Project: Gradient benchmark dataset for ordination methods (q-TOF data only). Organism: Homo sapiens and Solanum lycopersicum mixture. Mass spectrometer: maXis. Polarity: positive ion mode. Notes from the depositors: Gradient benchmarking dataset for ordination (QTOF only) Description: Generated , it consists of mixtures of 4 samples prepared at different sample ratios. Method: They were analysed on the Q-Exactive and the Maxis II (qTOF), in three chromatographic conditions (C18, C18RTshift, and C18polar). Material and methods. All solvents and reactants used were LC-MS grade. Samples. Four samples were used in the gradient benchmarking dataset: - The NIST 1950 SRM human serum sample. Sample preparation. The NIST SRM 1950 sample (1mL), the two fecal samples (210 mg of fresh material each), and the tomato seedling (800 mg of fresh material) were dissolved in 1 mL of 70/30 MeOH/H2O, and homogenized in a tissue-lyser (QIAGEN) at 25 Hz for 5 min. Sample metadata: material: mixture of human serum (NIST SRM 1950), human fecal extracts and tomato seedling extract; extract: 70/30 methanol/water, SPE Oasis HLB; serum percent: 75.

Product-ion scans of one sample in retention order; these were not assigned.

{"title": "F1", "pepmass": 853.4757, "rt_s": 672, "msms": {"269.0294": 10, "283.0496": 15, "335.1891": 11, "339.1083": 11, "349.2039": 15, "374.1998": 17, "403.2806": 25, "437.2180": 100, "438.2208": 18, "439.2133": 24}}

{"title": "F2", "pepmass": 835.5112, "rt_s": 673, "msms": {"359.2262": 100, "360.2285": 25, "377.2358": 26, "401.2346": 100, "402.2367": 17, "419.2471": 87, "420.2511": 26, "437.2181": 6, "455.2221": 11, "456.2276": 9}}

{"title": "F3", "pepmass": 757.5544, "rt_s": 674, "msms": {"125.0202": 3, "184.0732": 1, "295.2619": 1, "377.2650": 78, "378.2688": 18, "379.2727": 2, "387.2642": 1, "403.2810": 100, "404.2843": 25, "405.2884": 3}}

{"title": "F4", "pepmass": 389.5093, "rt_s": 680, "msms": {"108.0441": 18, "110.0583": 10, "136.0389": 100, "138.0560": 3, "149.1309": 2, "154.0513": 6, "239.2365": 4, "248.1268": 2, "348.2895": 6, "374.2693": 19}}

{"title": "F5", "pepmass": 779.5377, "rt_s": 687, "msms": {"399.1574": 3, "399.1865": 5, "399.2504": 100, "400.2550": 31, "401.2626": 8, "403.2811": 97, "404.2843": 17, "405.2970": 3, "419.2316": 5, "779.5493": 6}}

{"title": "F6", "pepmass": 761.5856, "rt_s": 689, "msms": {"184.0744": 7, "381.2964": 28, "382.2990": 8, "383.3041": 2, "399.2502": 9, "400.2537": 11, "401.2560": 3, "403.2810": 100, "404.2849": 27, "405.2909": 4}}

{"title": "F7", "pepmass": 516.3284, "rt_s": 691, "msms": {"132.0430": 9, "134.0592": 23, "147.1169": 4, "160.0392": 76, "161.0413": 4, "178.0492": 100, "179.0533": 12, "196.0603": 12, "238.0713": 41, "239.0732": 8}}

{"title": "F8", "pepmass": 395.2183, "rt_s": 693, "msms": {"116.9804": 28, "158.9982": 27, "170.9958": 32, "173.0099": 32, "174.9905": 100, "176.9863": 30, "177.0027": 31, "181.0533": 24, "184.9863": 33, "189.0062": 62}}

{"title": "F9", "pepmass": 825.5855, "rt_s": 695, "msms": {"125.0231": 7, "184.0718": 4, "335.1934": 3, "385.2757": 21, "386.2683": 6, "403.2815": 88, "404.2832": 20, "443.3103": 5, "445.2921": 100, "446.2942": 22}}

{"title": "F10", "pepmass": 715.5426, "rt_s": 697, "msms": {"125.0217": 2, "177.0556": 6, "335.1759": 2, "335.2552": 100, "336.2585": 20, "337.1708": 2, "337.2657": 2, "403.2797": 74, "404.2835": 18, "405.2856": 3}}

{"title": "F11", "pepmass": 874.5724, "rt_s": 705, "msms": {"136.1187": 5, "339.2759": 13, "354.1695": 4, "357.2721": 8, "464.2844": 100, "465.2834": 35, "466.2809": 5, "482.2926": 5, "485.3613": 16, "486.3618": 6}}

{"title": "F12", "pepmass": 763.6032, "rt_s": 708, "msms": {"184.0730": 14, "379.2806": 100, "380.2850": 28, "381.2852": 2, "403.2771": 2, "404.2850": 2, "407.3128": 42, "408.3154": 10, "409.3187": 2, "464.2801": 2}}

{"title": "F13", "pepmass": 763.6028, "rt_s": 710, "msms": {"184.0736": 4, "379.2810": 100, "380.2845": 24, "381.2879": 3, "407.3130": 44, "408.3158": 12, "409.3215": 2}}

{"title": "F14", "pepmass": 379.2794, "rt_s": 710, "msms": {"130.9991": 16, "167.0364": 16, "170.9943": 18, "174.9891": 32, "185.0089": 39, "189.0052": 59, "199.0023": 19, "199.0288": 26, "203.0224": 20, "379.2815": 100}}

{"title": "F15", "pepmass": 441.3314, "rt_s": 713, "msms": {"123.0428": 5, "133.0969": 5, "135.1181": 4, "158.0340": 43, "191.1805": 5, "199.0691": 8, "305.2795": 30, "306.2871": 10, "339.2217": 9, "441.3292": 100}}

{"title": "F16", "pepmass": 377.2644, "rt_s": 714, "msms": {"131.0001": 42, "142.9993": 39, "153.0213": 26, "170.9961": 30, "174.9910": 55, "185.0103": 74, "189.0052": 100, "199.0067": 29, "199.0243": 39, "203.0217": 38}}

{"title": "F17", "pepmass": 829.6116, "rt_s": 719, "msms": {"184.0763": 3, "211.0948": 4, "236.1612": 4, "387.2893": 6, "403.2787": 8, "405.2942": 42, "406.2996": 8, "443.2726": 9, "447.3075": 100, "448.3088": 28}}

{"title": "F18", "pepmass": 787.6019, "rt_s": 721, "msms": {"184.0725": 76, "185.0742": 7, "186.0825": 2, "236.1665": 3, "250.1759": 15, "403.2769": 4, "405.2973": 100, "406.3000": 28, "407.3075": 5, "447.3048": 4}}

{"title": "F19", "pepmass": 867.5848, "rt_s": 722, "msms": {"383.2540": 1, "387.2849": 3, "443.2046": 1, "443.2768": 24, "444.2813": 8, "447.3076": 100, "448.3082": 7, "485.3607": 25, "486.3680": 6, "487.3680": 2}}

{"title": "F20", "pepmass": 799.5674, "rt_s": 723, "msms": {"181.0880": 2, "184.0737": 3, "265.1003": 2, "375.2491": 15, "376.2572": 3, "387.2868": 2, "405.2931": 3, "447.3070": 100, "448.3128": 23, "449.3167": 4}}

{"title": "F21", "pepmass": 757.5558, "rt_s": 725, "msms": {"184.0739": 74, "185.0777": 5, "280.1328": 5, "315.1259": 6, "375.2486": 93, "376.2511": 22, "377.2252": 5, "377.3052": 6, "405.2953": 100, "406.3087": 30}}

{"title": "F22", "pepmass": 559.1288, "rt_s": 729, "msms": {"223.0630": 3, "224.0676": 3, "225.0463": 3, "226.0434": 3, "227.0434": 2, "287.0096": 3, "299.0629": 5, "301.0613": 3, "357.0682": 4, "559.1318": 100}}

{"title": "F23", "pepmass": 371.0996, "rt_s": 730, "msms": {"149.0428": 9, "266.9970": 52, "267.9966": 12, "268.9767": 28, "281.0507": 11, "283.0309": 17, "285.0103": 100, "286.0096": 19, "287.0114": 13, "299.0628": 41}}

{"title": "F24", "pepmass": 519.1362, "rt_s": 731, "msms": {"147.0700": 19, "149.0449": 40, "167.0561": 35, "225.0426": 15, "281.0484": 23, "283.0386": 18, "299.0610": 100, "300.0610": 39, "344.9733": 19, "359.0236": 18}}

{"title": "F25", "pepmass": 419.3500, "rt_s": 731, "msms": {"121.0646": 5, "136.0510": 7, "137.0586": 100, "138.0627": 6, "153.0198": 6, "163.0724": 13, "177.0918": 80, "178.0949": 18, "185.0171": 6, "191.1060": 26}}

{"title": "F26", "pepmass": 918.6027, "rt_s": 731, "msms": {"319.2470": 5, "337.2549": 21, "490.2949": 100, "491.3004": 33, "492.3007": 9, "508.3030": 11, "509.3030": 5, "526.3149": 9, "527.3253": 4, "846.5622": 5}}

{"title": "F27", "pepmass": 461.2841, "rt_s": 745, "msms": {"119.0883": 6, "136.0801": 4, "164.0814": 12, "165.0906": 100, "166.0963": 13, "173.0983": 4, "179.0730": 3, "187.1125": 4, "205.1226": 6, "461.2856": 7}}

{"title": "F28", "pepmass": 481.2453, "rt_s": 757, "msms": {"165.0918": 6, "228.1058": 4, "237.1478": 4, "275.0850": 4, "425.1858": 24, "426.1862": 5, "481.2480": 100}}

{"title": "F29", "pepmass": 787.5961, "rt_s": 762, "msms": {"184.0297": 2, "184.0730": 100, "185.0767": 6, "186.0787": 2, "403.2915": 3, "405.2971": 49, "406.2989": 12, "423.3065": 8, "424.3137": 2, "524.5029": 3}}

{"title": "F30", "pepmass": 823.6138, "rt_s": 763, "msms": {"184.0750": 6, "269.1912": 6, "358.2710": 7, "363.2849": 6, "381.3198": 5, "395.2919": 12, "396.2935": 7, "405.3011": 10, "423.3085": 100, "424.3116": 24}}
